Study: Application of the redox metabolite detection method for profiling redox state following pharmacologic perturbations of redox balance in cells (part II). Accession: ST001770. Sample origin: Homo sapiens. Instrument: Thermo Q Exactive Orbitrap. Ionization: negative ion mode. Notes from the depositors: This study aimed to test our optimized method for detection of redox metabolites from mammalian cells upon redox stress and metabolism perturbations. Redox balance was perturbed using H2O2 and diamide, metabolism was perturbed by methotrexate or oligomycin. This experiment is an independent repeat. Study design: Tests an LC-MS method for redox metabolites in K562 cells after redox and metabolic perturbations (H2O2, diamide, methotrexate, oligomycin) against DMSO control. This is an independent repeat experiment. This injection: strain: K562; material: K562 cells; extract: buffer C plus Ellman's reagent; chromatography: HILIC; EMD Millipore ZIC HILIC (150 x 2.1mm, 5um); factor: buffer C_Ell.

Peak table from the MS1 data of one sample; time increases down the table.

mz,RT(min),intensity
102.056,7.97,4.3e5
379.070,7.97,3.4e5
135.026,7.97,2.1e5
458.903,7.97,2.0e5
133.014,7.97,1.6e5
357.048,7.97,1.0e5
386.035,7.97,9.5e4
460.901,7.97,9.0e4
146.082,7.97,8.2e4
171.078,7.97,8.0e4
200.057,7.97,7.8e4
258.042,7.97,6.3e4
338.056,7.97,6.0e4
345.068,7.99,3.3e5
344.103,7.99,1.5e5
111.020,8.00,9.8e5
290.088,8.00,8.6e5
164.039,8.00,5.8e5
322.083,8.00,4.1e5
374.013,8.00,4.0e5
135.025,8.00,2.5e5
343.089,8.00,1.3e5
243.062,8.00,1.3e5
326.074,8.00,6.2e4
96.978,8.00,6.0e4
293.050,8.02,8.5e4
168.082,8.04,1.4e5
349.015,8.04,1.2e5
173.082,8.04,1.1e5
380.047,8.04,8.5e4
331.029,8.04,6.4e4
220.147,8.04,6.1e4
297.883,8.06,8.8e4
245.114,8.08,2.2e5
303.059,8.08,2.0e5
325.041,8.08,8.6e4
341.038,8.08,8.1e4
319.030,8.08,6.6e4
90.971,8.11,1.8e5
163.017,8.11,8.9e4
352.053,8.11,7.0e4
455.081,8.13,2.8e5
351.075,8.13,2.8e5
363.020,8.13,6.6e4
377.059,8.15,4.6e5
373.063,8.15,3.6e5
353.036,8.15,3.1e5
357.033,8.15,2.7e5
257.042,8.15,1.6e5
201.052,8.15,1.6e5
349.039,8.15,1.6e5
195.051,8.15,1.3e5
421.075,8.15,1.2e5
168.018,8.15,1.2e5
374.059,8.15,1.1e5
377.035,8.15,9.9e4
315.034,8.15,8.7e4
528.983,8.15,8.3e4
339.058,8.15,7.6e4
283.022,8.15,7.3e4
550.060,8.15,7.2e4
623.728,8.17,6.9e4
143.108,8.19,6.3e5
203.054,8.19,2.8e5
413.072,8.19,1.6e5
700.939,8.19,1.4e5
379.030,8.19,1.3e5
295.886,8.19,1.2e5
524.987,8.19,1.1e5
333.069,8.19,9.4e4
435.055,8.19,7.9e4
378.966,8.19,7.4e4
387.061,8.19,6.7e4
398.006,8.19,6.6e4
369.122,8.19,6.3e4
422.004,8.19,6.0e4
503.005,8.20,3.0e5
531.000,8.20,1.4e5
211.002,8.22,9.7e5
352.094,8.22,4.4e5
306.052,8.22,3.3e5
680.954,8.22,2.1e5
355.106,8.22,1.8e5
345.105,8.22,1.3e5
399.096,8.22,1.3e5
405.008,8.22,1.2e5
337.059,8.22,1.1e5
403.029,8.22,9.8e4
223.028,8.22,9.7e4
157.012,8.22,9.0e4
244.011,8.22,7.5e4
396.096,8.22,6.6e4
563.043,8.24,4.6e5
278.057,8.26,7.5e5
335.043,8.26,6.5e5
529.000,8.26,6.1e5
197.976,8.26,4.9e5
313.024,8.26,4.5e5
341.019,8.26,4.4e5
309.064,8.26,2.9e5
